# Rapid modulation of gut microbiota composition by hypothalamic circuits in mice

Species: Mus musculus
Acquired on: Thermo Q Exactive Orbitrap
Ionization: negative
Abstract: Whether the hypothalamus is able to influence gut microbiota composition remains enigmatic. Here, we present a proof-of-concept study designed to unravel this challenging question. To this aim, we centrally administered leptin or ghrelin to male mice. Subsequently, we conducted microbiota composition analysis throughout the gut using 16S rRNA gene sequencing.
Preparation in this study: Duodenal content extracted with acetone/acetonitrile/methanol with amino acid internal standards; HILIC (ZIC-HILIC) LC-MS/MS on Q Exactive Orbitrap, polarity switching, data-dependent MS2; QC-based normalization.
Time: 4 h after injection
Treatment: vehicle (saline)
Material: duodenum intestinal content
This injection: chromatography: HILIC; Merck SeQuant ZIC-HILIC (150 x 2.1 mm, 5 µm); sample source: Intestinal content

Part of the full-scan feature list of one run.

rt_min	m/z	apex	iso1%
13.06	232.9447	1.3e5	-
13.06	136.8644	1.3e5	-
13.06	181.9482	1.3e5	-
13.06	182.9980	1.2e5	-
13.06	66.0098	1.0e5	-
13.06	182.9809	8.7e4	-
13.06	177.0415	8.1e4	-
13.06	88.9887	5.9e4	-
13.06	236.0053	4.4e4	-
13.06	163.0412	4.3e4	-
13.06	249.9227	3.2e4	-
13.06	780.5681	3.1e4	-
13.06	252.9243	2.9e4	-
13.11	175.0258	5.4e5	-
13.11	86.0001	3.4e5	-
13.11	233.0784	2.3e5	-
13.11	254.0155	1.9e5	-
13.11	192.0345	1.3e5	-
13.11	255.0295	8.7e4	-
13.11	94.0122	7.2e4	-
13.11	437.2523	5.5e4	-
13.11	304.2363	5.5e4	-
13.11	186.9347	4.0e4	-
13.11	133.0567	3.4e4	-
13.11	165.0316	3.2e4	-
13.17	399.2755	5.9e5	-
13.17	333.0595	3.8e5	-
13.17	179.0572	1.8e5	-
13.17	268.0785	1.5e5	-
13.17	83.0256	1.3e5	-
13.17	169.0517	1.2e5	-
13.17	401.2915	1.2e5	-
13.17	206.0871	9.5e4	-
13.17	180.9741	8.2e4	-
13.17	322.0449	5.0e4	-
13.17	233.9359	5.0e4	-
13.17	192.0677	4.4e4	-
13.17	229.1560	4.0e4	-
13.17	160.0416	4.0e4	-
13.17	141.0319	3.0e4	-
13.17	237.0621	3.0e4	-
13.17	188.9428	2.5e4	-
13.22	146.9672	8.4e5	-
13.22	246.1096	5.7e5	-
13.22	202.0842	2.2e5	-
13.22	248.9222	2.1e5	-
13.22	129.9770	1.7e5	-
13.22	235.9540	1.1e5	-
13.22	423.2753	1.0e5	-
13.22	217.9924	7.9e4	-
13.22	260.0888	7.5e4	-
13.22	157.9773	6.4e4	-
13.22	159.9732	6.1e4	-
13.22	221.9035	5.3e4	-
13.22	178.9783	5.1e4	-
13.22	119.9483	5.1e4	-
13.22	114.9912	5.1e4	-
13.22	267.9529	4.9e4	-
13.22	116.9300	4.1e4	-
13.22	138.0322	2.9e4	-
13.27	115.0050	4.8e5	-
13.27	267.1461	4.2e5	-
13.27	63.9926	5.4e4	-
13.27	248.9605	5.3e4	-
13.27	146.9246	3.3e4	-
13.27	159.0674	2.5e4	-
13.32	258.0383	4.3e5	-
13.32	90.9806	3.5e5	-
13.32	150.9990	9.1e4	-
13.32	313.2387	7.3e4	-
13.32	271.2275	5.3e4	-
13.32	371.2668	5.1e4	-
13.32	194.0830	5.0e4	-
13.38	273.0202	6.1e5	7
13.38	255.0100	1.1e5	-
13.38	362.0505	8.7e4	-
13.38	451.2702	3.0e4	-
13.43	816.3090	7.3e5	-
13.43	354.0728	3.3e5	-
13.43	319.0911	2.4e5	-
13.43	294.0697	2.2e5	-
13.43	346.1272	1.7e5	-
13.43	168.0443	1.2e5	-
13.43	549.1741	1.1e5	-
13.43	90.9880	7.2e4	-
13.43	112.0248	3.6e4	-
13.43	208.0833	3.2e4	-
13.48	292.0722	5.6e5	-
13.48	75.5270	3.6e5	-
13.48	370.0889	3.2e5	12
13.48	78.9583	2.4e5	-
13.48	333.0596	2.2e5	-
13.48	447.0938	1.4e5	-
13.48	627.1928	7.6e4	-
13.48	78.9568	6.1e4	-
13.48	152.9971	5.3e4	-
13.48	165.0568	4.0e4	-
13.48	162.0784	3.6e4	-
13.54	386.0336	6.9e5	12
13.54	61.9881	4.7e5	-
13.54	467.3016	6.5e4	-
13.59	241.0123	6.1e5	-
13.59	317.0103	1.7e5	-
13.59	133.0211	1.1e5	-
13.59	296.9817	8.0e4	-
13.59	310.9322	4.0e4	-
13.64	161.0579	4.4e5	-
13.64	202.0843	2.2e5	-
13.64	138.9861	1.6e5	-
13.64	262.1043	9.0e4	-
13.64	288.0835	7.9e4	-
13.64	188.9825	4.2e4	-
13.64	134.0009	4.0e4	-
13.64	143.0726	3.0e4	-
13.70	540.0530	7.0e5	19
13.70	273.1203	2.8e5	-
13.70	628.0576	1.6e5	-
13.70	220.9628	5.0e4	-
13.70	88.9886	4.7e4	-
13.70	190.0191	4.3e4	-
13.70	323.0288	4.1e4	-
13.70	450.2860	2.9e4	-
13.70	283.2642	2.2e4	-
13.75	322.0449	3.9e5	-
13.75	140.0131	3.7e5	-
13.75	346.0560	1.3e5	-
13.75	255.0294	9.5e4	-
13.75	159.9664	9.4e4	-
13.75	103.0048	6.7e4	-
13.75	238.0208	6.0e4	-
13.75	308.0989	4.6e4	-
13.75	174.0419	4.4e4	-
13.75	608.0414	4.1e4	-
13.75	267.9526	4.1e4	-
13.75	172.0989	4.0e4	-
13.75	420.1739	3.9e4	-
13.75	127.0527	3.8e4	-
13.75	328.2367	2.7e4	-
13.75	131.0837	2.7e4	-
13.75	304.2364	2.4e4	-
13.81	259.1047	5.5e5	-
13.81	175.0257	3.8e5	-
13.81	164.9581	1.5e5	-
13.81	453.3050	6.0e4	-
13.81	319.1261	5.8e4	-
13.81	183.0003	5.2e4	-
13.81	333.1420	5.1e4	-
13.81	194.9471	4.9e4	-
13.81	207.9999	4.8e4	-
13.81	94.9726	4.4e4	-
13.81	82.9467	3.6e4	-
13.81	162.9836	3.1e4	-
13.81	267.0725	2.7e4	-
13.81	271.2275	2.3e4	-
13.86	149.0481	1.0e5	-
13.86	135.9722	5.8e4	-
13.86	143.0362	4.4e4	-
13.86	436.3066	2.0e4	-
13.91	187.9426	1.9e5	-
13.91	254.0153	1.8e5	-
13.91	235.9265	1.4e5	-
13.91	188.0686	1.3e5	-
13.91	66.0098	1.1e5	-
13.91	124.0086	9.8e4	-
13.91	229.0053	9.5e4	-
13.91	189.9325	8.0e4	-
13.91	114.0208	5.1e4	-
13.91	146.9245	4.3e4	-
13.91	127.0050	3.9e4	-
13.91	210.0707	3.6e4	-
13.91	194.9250	3.4e4	-
13.91	129.0326	3.4e4	-
13.91	186.9346	3.0e4	-
13.91	202.0726	3.0e4	-
13.96	232.0942	6.5e5	-
13.96	292.1149	1.3e5	-
13.96	229.9376	8.7e4	-
13.96	82.9547	3.6e4	-
13.96	188.9338	3.1e4	-
14.02	132.8691	3.5e5	-
14.02	86.0001	2.7e5	-
14.02	134.8663	2.5e5	-
14.02	248.0777	1.2e5	-
14.02	180.9740	1.2e5	-
14.02	169.0517	1.1e5	-
14.02	172.9588	9.1e4	-
14.02	233.9304	5.9e4	-
14.02	126.0210	5.7e4	-
14.02	232.9447	5.3e4	-
14.02	187.0985	5.1e4	-
14.02	210.9322	4.3e4	-
14.02	197.9638	4.3e4	-
14.02	164.0294	4.2e4	-
14.02	176.0290	3.9e4	-
14.02	153.0316	3.9e4	-
14.02	84.9913	3.6e4	-
14.02	224.0418	3.4e4	-
14.02	180.9007	2.9e4	-
14.02	390.8702	2.7e4	-
14.02	170.0472	2.1e4	-
